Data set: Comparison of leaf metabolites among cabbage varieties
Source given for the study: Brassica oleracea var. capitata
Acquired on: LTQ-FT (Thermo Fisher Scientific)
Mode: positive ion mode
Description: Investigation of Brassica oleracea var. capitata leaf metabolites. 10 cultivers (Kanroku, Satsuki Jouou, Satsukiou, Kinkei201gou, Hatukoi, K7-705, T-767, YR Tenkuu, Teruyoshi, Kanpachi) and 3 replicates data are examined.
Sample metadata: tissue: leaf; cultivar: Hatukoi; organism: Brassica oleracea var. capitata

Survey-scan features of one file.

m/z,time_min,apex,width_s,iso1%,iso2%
275.110,12.78,2.5e4,6,-,-
291.084,12.78,2.4e4,5,-,-
308.000,12.81,1.1e4,26,-,-
1146.753,12.84,3.4e4,108,-,-
1139.650,12.84,1.5e4,36,-,-
198.185,12.84,9.9e3,29,-,-
235.182,12.87,2.7e4,8,-,-
268.061,12.87,1.2e4,9,-,-
249.206,12.90,1.9e4,47,-,-
224.185,12.90,1.6e4,25,-,-
796.271,12.94,3.6e4,13,35,53
779.245,12.94,1.4e4,7,-,-
796.231,12.94,8.5e3,13,-,-
798.247,12.99,2.9e4,9,-,-
781.222,12.99,2.5e4,9,-,-
1148.759,12.99,8.8e3,74,-,-
1101.736,13.06,7.7e3,24,-,-
391.084,13.13,3.1e4,9,-,-
294.100,13.13,1.2e4,7,-,-
1104.704,13.13,8.4e3,47,-,-
469.353,13.16,5.1e4,34,-,-
224.185,13.16,9.2e3,9,-,-
359.749,13.16,8.2e3,33,-,-
381.035,13.21,1.9e4,29,-,-
391.284,13.21,1.2e4,52,-,-
324.207,13.21,1.1e4,13,-,-
519.181,13.27,4.7e4,13,-,-
236.184,13.27,2.9e4,13,-,-
540.612,13.31,4.6e4,111,-,-
308.000,13.31,1.1e4,13,-,-
539.626,13.31,9.4e3,31,-,-
195.087,13.31,7.6e3,49,-,-
359.753,13.31,7.6e3,15,-,-
294.264,13.34,1.3e4,27,-,-
274.006,13.34,1.0e4,42,-,-
610.274,13.37,1.5e4,53,-,-
469.353,13.42,5.7e4,27,-,-
198.185,13.42,1.1e4,27,-,-
268.061,13.45,1.4e4,40,-,-
539.620,13.45,8.4e3,19,-,-
266.232,13.49,3.3e4,65,21,-
381.035,13.49,1.6e4,18,-,-
269.088,13.49,1.4e4,8,-,-
298.114,13.49,1.3e4,15,-,-
640.286,13.49,9.0e3,25,-,-
470.356,13.55,2.7e4,102,-,-
326.142,13.55,2.1e4,25,-,-
489.160,13.55,1.0e4,18,-,-
508.148,13.58,2.8e4,11,-,-
360.132,13.58,2.7e4,11,-,-
308.000,13.61,9.5e3,14,-,-
198.185,13.70,1.1e4,16,-,-
613.211,13.73,8.6e3,56,-,-
266.232,13.76,3.4e4,25,-,-
294.264,13.76,1.2e4,40,-,-
380.037,13.76,9.4e3,42,-,-
469.353,13.79,5.4e4,46,-,-
324.207,13.82,1.0e4,29,-,-
328.160,13.85,3.8e4,12,-,-
508.148,13.93,1.8e4,9,-,-
247.129,13.93,1.5e4,9,-,-
274.006,13.93,1.2e4,15,-,-
224.185,13.93,1.0e4,11,-,-
359.749,13.93,9.8e3,44,-,-
626.278,13.93,8.4e3,10,-,-
249.206,13.97,1.5e4,51,-,-
381.035,14.00,1.7e4,20,23,-
382.029,14.07,1.5e4,25,-,-
607.264,14.07,1.0e4,105,-,-
223.471,14.07,7.9e3,34,-,-
551.351,14.10,2.6e4,76,81,-
267.097,14.15,3.6e4,15,-,-
235.183,14.15,2.8e4,7,-,-
226.071,14.15,2.0e4,13,-,-
308.000,14.15,1.0e4,20,-,-
320.133,14.15,1.0e4,17,-,-
267.096,14.15,8.4e3,15,-,-
274.006,14.15,7.9e3,15,-,-
226.069,14.15,7.9e3,15,-,-
328.088,14.18,3.5e4,9,-,-
310.077,14.18,2.1e4,11,-,-
442.098,14.18,1.9e4,13,-,-
324.207,14.18,8.9e3,17,-,-
489.160,14.21,2.2e4,15,-,-
269.811,14.21,9.3e3,33,-,-
1119.649,14.21,9.2e3,46,-,-
320.134,14.24,2.0e4,17,-,-
337.160,14.24,1.8e4,8,-,-
539.623,14.24,9.7e3,33,-,-
236.184,14.28,4.4e4,22,-,-
365.191,14.28,1.2e4,8,-,-
198.185,14.28,1.1e4,40,-,-
391.284,14.28,8.5e3,10,-,-
385.105,14.31,1.3e4,11,-,-
308.000,14.31,9.6e3,34,-,-
381.035,14.34,1.8e4,22,-,-
474.106,14.39,1.9e4,11,-,-
337.160,14.42,2.4e4,17,-,-
191.121,14.46,1.2e4,8,-,-
489.160,14.49,1.0e4,13,-,-
